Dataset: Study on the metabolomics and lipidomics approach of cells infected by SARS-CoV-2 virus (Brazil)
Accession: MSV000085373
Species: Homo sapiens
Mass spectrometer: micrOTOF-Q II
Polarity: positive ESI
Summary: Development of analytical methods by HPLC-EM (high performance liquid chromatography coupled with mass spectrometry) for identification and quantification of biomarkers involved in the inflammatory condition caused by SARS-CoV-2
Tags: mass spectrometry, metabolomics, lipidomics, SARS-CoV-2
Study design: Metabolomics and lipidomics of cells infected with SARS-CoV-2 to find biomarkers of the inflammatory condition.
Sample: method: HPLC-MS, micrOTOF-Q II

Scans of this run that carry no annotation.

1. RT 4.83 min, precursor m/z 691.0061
{"peak_mz": [99.082,102.052,112.097,303.045,315.090,346.028,346.179,347.019,359.113,388.010,402.070,403.955,409.112,438.092,484.970,515.907,560.084,566.666,573.029,585.008,601.019,602.683,603.051,604.037,604.151,620.209,627.022,645.030,647.028,648.022,648.223,649.032,649.200,650.016,662.608,676.077],
 "rel_int": [28,17,26,50,26,13,17,48,26,18,16,21,14,24,24,22,14,43,22,16,22,14,16,40,28,20,17,30,100,70,20,42,16,47,26,17]}

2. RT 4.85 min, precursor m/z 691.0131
{"peak_mz": [112.094,159.076,293.097,303.014,303.125,315.065,319.994,332.974,346.030,347.022,348.995,350.908,351.950,371.048,371.933,373.956,489.922,512.193,567.079,574.036,586.050,603.014,609.531,630.010,631.029,643.638,645.086,646.993,647.155,648.036,649.015,650.085,650.879,652.167,652.762,689.002],
 "rel_int": [43,37,39,88,36,25,31,23,26,71,26,22,20,32,20,23,23,18,40,25,23,86,18,24,28,14,14,100,35,92,14,26,20,18,10,28]}

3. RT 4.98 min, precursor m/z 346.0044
{"peak_mz": [95.054,97.077,98.071,99.090,100.107,101.982,102.048,102.974,109.949,111.090,112.098,113.106,114.973,116.983,118.030,121.069,127.972,129.986,131.968,133.983,136.048,166.983,216.009,243.002,258.027,258.167,263.162,276.040,284.032,300.025,302.018,303.005,303.289,304.031,304.114,327.206],
 "rel_int": [7,12,7,11,8,7,8,8,8,36,43,3,8,6,6,5,5,7,6,3,4,6,6,6,18,3,5,6,4,8,100,9,4,5,3,4]}

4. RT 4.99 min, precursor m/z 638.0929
{"peak_mz": [114.050,132.059,160.049,292.833,292.974,293.096,294.091,295.119,347.016,347.136,349.022,351.168,382.441,611.497],
 "rel_int": [12,15,4,3,2,100,13,2,9,2,2,3,2,2]}

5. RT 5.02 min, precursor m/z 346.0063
{"peak_mz": [84.044,95.054,96.957,97.069,99.087,100.957,110.053,111.092,111.945,112.099,112.979,113.111,115.130,115.973,127.993,130.988,131.996,132.983,133.977,146.994,157.004,168.032,172.027,173.001,258.030,258.978,259.055,294.168,300.007,301.713,302.016,302.135,303.025],
 "rel_int": [3,4,5,29,16,4,6,12,3,63,3,3,6,11,8,5,6,6,4,4,5,5,6,6,33,3,4,4,4,2,100,3,24]}

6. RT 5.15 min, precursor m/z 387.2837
{"peak_mz": [91.106,97.055,97.132,99.986,105.069,109.060,121.060,158.173,173.096,194.767,242.253,253.185,267.127,271.204,274.055,275.119,282.114,288.337,302.012,303.009,324.986,333.803],
 "rel_int": [4,100,5,26,19,62,18,5,22,11,7,25,23,38,10,20,6,4,9,27,14,12]}

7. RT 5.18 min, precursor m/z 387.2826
{"peak_mz": [94.033,105.064,109.067,113.094,147.183,247.732,271.200,303.025,307.128,307.995,311.047,313.136,348.009,349.016,356.343,369.121,387.283],
 "rel_int": [16,12,49,13,4,4,13,14,13,17,10,2,7,12,11,6,100]}

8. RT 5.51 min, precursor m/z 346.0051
{"peak_mz": [89.061,97.076,98.079,99.073,109.989,111.086,112.099,112.972,113.137,113.990,114.924,114.990,115.972,116.975,117.072,126.980,130.986,131.966,132.991,135.021,136.970,140.007,146.952,148.970,159.971,186.051,230.038,258.033,261.001,301.867,302.012,303.013,304.029,305.023,318.816,344.065],
 "rel_int": [7,42,7,9,7,44,100,6,5,6,4,7,29,6,7,4,5,4,4,6,4,7,7,7,7,4,6,35,7,4,94,41,17,8,5,7]}

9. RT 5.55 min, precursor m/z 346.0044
{"peak_mz": [95.053,97.070,98.072,99.082,99.935,110.000,111.093,112.102,113.103,114.985,115.965,117.024,131.964,132.037,147.963,165.980,213.780,216.220,258.016,283.118,294.898,299.054,301.689,301.896,302.021,303.023,303.996,344.171],
 "rel_int": [5,5,4,12,7,6,19,70,6,8,4,6,6,3,6,5,3,4,12,4,5,6,2,3,100,14,6,3]}

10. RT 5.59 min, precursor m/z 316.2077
{"peak_mz": [94.069,102.089,103.093,115.038,118.911,121.100,123.111,226.173,316.212],
 "rel_int": [2,100,8,3,2,2,11,3,79]}

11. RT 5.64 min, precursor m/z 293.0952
{"peak_mz": [100.037,100.093,101.048,102.051,113.953,114.052,115.977,132.062,133.073,134.070,135.020,160.057,161.104,247.096],
 "rel_int": [6,4,7,36,4,77,3,100,5,15,5,64,7,5]}

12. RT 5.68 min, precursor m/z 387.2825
{"peak_mz": [91.042,93.004,95.054,96.060,97.069,109.060,119.083,136.884,143.098,199.001,252.740,255.190,261.950,271.212,289.210,326.010,331.161,336.991,340.856,346.001,355.013,385.131,385.264],
 "rel_int": [67,11,62,42,93,60,84,20,93,64,27,100,25,96,65,29,75,69,25,69,56,69,20]}

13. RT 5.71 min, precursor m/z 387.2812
{"peak_mz": [97.064,98.060,109.061,147.070,255.154,257.768,271.209,272.198,289.203,302.010,311.034,322.071,323.993,337.011,339.274,340.207,345.664,371.089,371.233,371.420,384.943,385.054,385.308,387.283],
 "rel_int": [11,14,29,12,9,10,8,4,13,19,2,10,11,12,4,7,3,5,8,2,6,13,6,100]}

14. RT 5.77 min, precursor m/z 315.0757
{"peak_mz": [101.991,102.089,123.147,145.053,287.964,315.075],
 "rel_int": [2,47,5,5,7,100]}

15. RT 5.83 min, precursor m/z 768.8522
{"peak_mz": [117.060,121.076,157.095,247.027,274.128,293.117,301.112,302.137,313.133,346.140,347.025,359.066,368.002,383.971,412.200,419.204,422.007,429.308,444.748,445.280,450.295,546.199,562.785,574.324,577.066,581.010,642.930,645.338,649.917,688.009,695.982,713.031,724.902,732.017,750.570,758.416],
 "rel_int": [45,50,30,15,45,51,47,41,27,31,37,49,27,19,27,41,25,38,16,24,43,25,13,16,25,25,31,100,32,34,28,24,13,39,19,45]}

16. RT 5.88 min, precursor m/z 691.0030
{"peak_mz": [112.091,116.950,132.980,137.041,286.879,289.020,293.094,294.120,299.168,303.002,306.914,315.085,332.078,334.038,346.004,347.013,349.035,403.029,406.030,423.274,429.090,430.069,444.986,487.917,519.989,573.032,586.069,587.004,603.040,606.013,645.003,647.025,648.016,650.050,654.329,675.895],
 "rel_int": [21,16,13,16,20,20,24,16,16,26,17,18,14,22,41,42,17,13,14,22,16,16,21,19,13,16,13,23,51,18,19,100,15,15,15,17]}

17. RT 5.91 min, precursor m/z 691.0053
{"peak_mz": [110.055,112.100,113.105,167.091,199.007,286.006,293.087,296.096,298.088,305.027,314.096,315.059,324.974,333.013,340.996,347.013,347.994,349.012,367.157,377.912,384.898,421.222,444.006,451.993,506.052,516.927,571.049,603.031,604.020,626.020,630.075,645.025,646.323,647.012,648.035,648.277],
 "rel_int": [32,36,38,40,33,23,27,26,22,29,29,65,22,25,30,52,28,33,31,31,23,25,23,25,26,35,29,100,73,23,27,27,27,86,62,27]}

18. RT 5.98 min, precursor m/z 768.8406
{"peak_mz": [117.068,120.090,157.121,160.055,286.117,332.134,341.137,346.007,354.177,366.127,380.874,410.250,411.210,428.179,431.201,443.144,445.222,446.230,454.211,456.162,460.143,500.026,532.699,614.235,618.295,643.024,645.429,660.073,669.997,672.050,673.948,691.016,726.254,726.980,759.428,760.353],
 "rel_int": [33,34,49,52,37,42,46,38,42,34,52,36,32,32,37,30,40,51,51,33,62,41,30,39,36,50,100,37,36,48,30,38,39,39,36,31]}

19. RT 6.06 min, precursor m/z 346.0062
{"peak_mz": [95.057,97.072,97.961,98.079,99.080,100.090,101.962,110.961,111.094,112.101,113.113,115.976,116.951,127.974,128.982,130.960,145.979,148.981,156.101,157.008,171.018,230.032,258.033,259.026,261.005,282.263,284.029,288.027,298.153,300.853,301.020,302.016,303.023,304.025,321.378,346.009],
 "rel_int": [17,17,5,12,8,9,8,8,11,100,6,13,15,8,7,15,7,7,7,10,6,6,51,15,5,8,5,6,9,4,11,85,17,22,9,28]}

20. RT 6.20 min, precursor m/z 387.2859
{"peak_mz": [57.087,97.061,107.103,187.006,250.826,251.889,252.062,271.198,272.198,287.201,294.974,302.016,303.104,313.052,323.979,325.001,337.004,342.018,345.989,351.029,355.022,368.682,385.278],
 "rel_int": [14,31,41,15,13,12,14,35,40,51,7,72,35,36,37,21,100,29,27,30,26,10,9]}

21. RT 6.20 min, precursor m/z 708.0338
{"peak_mz": [97.073,100.946,112.990,113.123,285.024,295.180,302.024,302.127,302.969,306.938,346.013,347.017,358.011,384.014,450.852,500.372,555.168,585.249,601.029,603.053,609.131,637.742,642.092,645.031,646.857,647.029,648.040,650.004,664.010,688.173,689.000,690.023,691.009,692.016,692.987,706.015],
 "rel_int": [8,7,10,10,7,7,13,7,7,11,15,10,14,12,7,9,8,7,9,13,8,12,7,7,8,100,32,7,8,7,17,8,71,23,8,7]}

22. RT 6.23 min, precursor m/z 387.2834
{"peak_mz": [97.069,101.049,109.072,123.081,141.992,163.001,174.984,237.867,258.033,265.997,271.197,278.049,282.004,288.968,291.771,300.729,302.013,303.009,307.109,324.026,341.995,343.978,346.019,351.214,355.802,356.040],
 "rel_int": [65,30,77,52,36,46,23,15,38,32,100,34,18,14,31,31,77,26,36,34,10,26,33,28,21,32]}

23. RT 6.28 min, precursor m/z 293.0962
{"peak_mz": [101.046,102.049,104.065,114.057,123.043,131.979,132.066,133.072,133.973,135.105,160.057,293.094],
 "rel_int": [7,27,8,58,6,5,100,7,7,4,27,62]}

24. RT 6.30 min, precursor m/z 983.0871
{"peak_mz": [113.097,132.062,293.113,294.096,296.188,339.964,346.812,347.019,349.025,364.177,427.064,505.009,541.045,560.039,586.033,603.158,604.050,621.341,639.304,650.033,691.190,692.010,693.042,694.023,694.431,696.042,719.991,747.168,817.631,822.936,830.208,890.537,909.219,947.398,958.695,966.457],
 "rel_int": [22,25,30,56,10,17,7,54,100,19,25,17,17,8,23,13,17,9,13,27,26,57,30,13,11,11,20,25,21,9,18,13,7,21,9,11]}

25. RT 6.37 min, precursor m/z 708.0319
{"peak_mz": [94.062,111.978,112.095,130.036,173.076,277.023,302.023,303.024,305.016,323.966,324.992,338.025,344.011,346.018,347.008,351.006,363.063,364.186,373.025,380.009,406.457,408.979,455.949,583.000,601.039,603.023,645.039,646.383,647.024,648.021,650.715,666.981,690.020,691.014,692.021,692.996],
 "rel_int": [10,11,21,9,15,11,9,10,8,9,8,10,10,32,29,12,7,12,7,9,9,10,11,12,9,29,24,8,100,42,8,10,12,52,43,8]}

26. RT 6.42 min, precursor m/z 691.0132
{"peak_mz": [112.106,127.051,132.060,160.057,289.004,293.101,295.108,299.887,299.979,302.025,303.026,306.959,314.151,325.262,346.009,347.013,356.183,366.987,390.939,454.047,560.017,570.809,573.003,579.065,585.959,603.037,604.065,645.022,647.024,648.031,653.425,655.129,672.310,688.354,688.989,689.451],
 "rel_int": [12,14,17,17,11,14,12,12,14,29,16,15,13,10,29,18,19,17,13,17,12,12,12,11,12,58,12,22,100,78,11,11,11,13,20,13]}

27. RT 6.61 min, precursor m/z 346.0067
{"peak_mz": [95.048,97.070,97.965,99.089,99.943,102.049,110.090,110.967,111.096,112.098,113.113,113.993,115.974,116.982,121.023,129.021,132.012,142.988,148.987,153.016,156.088,157.011,172.017,186.007,187.995,212.031,256.024,258.025,259.023,284.019,298.002,300.052,302.018,303.026,318.089,322.251],
 "rel_int": [10,17,6,22,7,3,8,5,24,84,11,7,12,6,7,4,5,6,5,9,12,5,7,7,6,7,6,27,4,5,5,5,100,26,3,5]}

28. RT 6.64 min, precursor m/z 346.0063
{"peak_mz": [96.997,97.072,98.939,99.086,100.091,100.961,108.955,111.093,112.103,113.096,114.936,115.975,116.981,125.977,131.967,134.999,137.999,140.990,143.026,212.015,256.035,258.029,258.164,259.035,259.845,261.004,263.919,276.023,300.080,302.019,302.774,303.022,304.006,306.048,346.007],
 "rel_int": [2,23,5,12,4,7,5,32,73,6,5,9,5,4,6,6,4,4,7,6,7,26,3,12,2,3,2,4,5,100,4,20,5,2,10]}

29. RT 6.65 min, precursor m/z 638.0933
{"peak_mz": [102.045,114.054,132.065,160.062,284.006,293.095,294.101,346.906,410.823,456.966,480.949,612.929],
 "rel_int": [2,4,19,5,2,100,15,3,2,2,2,2]}

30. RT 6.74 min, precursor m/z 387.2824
{"peak_mz": [93.058,97.062,101.062,107.081,109.068,112.100,114.031,117.148,178.007,233.040,271.200,293.014,298.160,298.769,299.183,303.141,304.937,310.304,311.023,324.000,327.951,337.787,338.115,338.236,341.045,346.000,385.134,385.244,385.331,387.288],
 "rel_int": [21,60,23,25,18,32,40,23,26,7,25,35,17,7,7,11,15,23,44,68,34,8,7,17,5,57,26,8,11,100]}

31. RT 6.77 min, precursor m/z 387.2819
{"peak_mz": [91.049,105.064,107.078,109.063,159.014,219.110,260.004,269.769,272.209,301.864,302.024,303.025,324.004,342.008,343.422,346.003,347.014,359.979,385.239,387.277],
 "rel_int": [20,24,15,33,7,13,15,5,30,4,19,16,22,15,4,20,12,18,3,100]}

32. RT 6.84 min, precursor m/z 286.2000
{"peak_mz": [85.022,100.074,111.112,120.104,145.042,152.164,286.198],
 "rel_int": [34,33,38,15,15,9,100]}

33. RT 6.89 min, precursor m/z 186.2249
{"peak_mz": [99.051,128.149,130.155,131.157,186.222],
 "rel_int": [11,14,100,36,16]}

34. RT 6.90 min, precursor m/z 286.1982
{"peak_mz": [113.082,117.057,257.081,268.210],
 "rel_int": [84,100,76,80]}

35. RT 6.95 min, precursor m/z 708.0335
{"peak_mz": [97.080,103.059,112.095,120.077,184.076,199.014,258.041,281.015,285.038,293.098,295.708,302.028,313.026,315.173,346.011,349.117,400.008,430.163,433.205,443.293,516.967,527.788,573.174,584.994,587.053,603.028,610.931,645.021,647.023,648.021,648.232,665.007,665.965,691.013,692.012,693.022],
 "rel_int": [7,8,9,6,10,5,14,6,5,7,6,13,6,7,22,6,5,8,7,6,6,6,6,8,7,14,7,19,100,22,7,7,6,85,32,16]}

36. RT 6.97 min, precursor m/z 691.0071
{"peak_mz": [97.076,113.099,171.999,273.853,277.015,293.116,302.015,312.966,315.078,335.967,344.273,345.999,347.018,351.053,415.045,437.011,457.888,502.477,544.075,549.093,560.037,572.211,573.044,579.108,585.020,603.023,603.191,604.037,605.178,621.034,629.998,647.025,648.024,648.208,671.465,691.015],
 "rel_int": [19,25,19,21,21,19,25,30,23,19,16,25,83,19,17,19,26,20,21,18,17,16,27,19,62,56,22,33,17,26,17,100,56,21,17,39]}

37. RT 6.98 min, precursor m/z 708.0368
{"peak_mz": [112.115,113.112,116.108,196.175,263.091,285.225,293.118,302.023,329.061,344.055,346.021,347.002,348.950,352.900,363.996,384.958,391.998,408.948,444.005,448.981,504.985,530.890,553.030,576.270,585.008,603.035,604.038,622.961,647.018,648.020,649.298,689.047,691.019,692.015,693.034,705.555],
 "rel_int": [7,8,6,6,6,6,7,10,7,7,12,11,6,7,6,7,5,7,7,7,6,7,5,8,10,9,7,6,100,27,6,10,53,18,21,7]}

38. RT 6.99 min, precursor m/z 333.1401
{"peak_mz": [93.109,128.053,130.055,215.102,288.976,289.140,297.148,304.019,314.740,315.139,315.947,316.145,317.267],
 "rel_int": [20,36,42,37,28,39,100,41,10,43,16,22,14]}

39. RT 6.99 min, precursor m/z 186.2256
{"peak_mz": [128.141,130.157,131.160,186.225],
 "rel_int": [8,100,11,18]}

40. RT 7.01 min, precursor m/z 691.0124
{"peak_mz": [98.078,110.971,256.963,266.036,271.004,283.019,302.019,303.033,339.965,346.049,347.011,353.041,367.990,377.286,378.944,382.956,390.278,394.095,475.071,484.163,516.115,518.899,572.297,573.067,585.036,586.031,592.158,603.032,604.031,606.001,629.932,647.011,648.020,649.030,650.014,688.466],
 "rel_int": [9,8,12,12,12,11,35,10,14,8,13,8,8,9,12,8,8,9,8,9,9,10,13,8,12,17,12,23,16,10,10,100,44,18,14,12]}
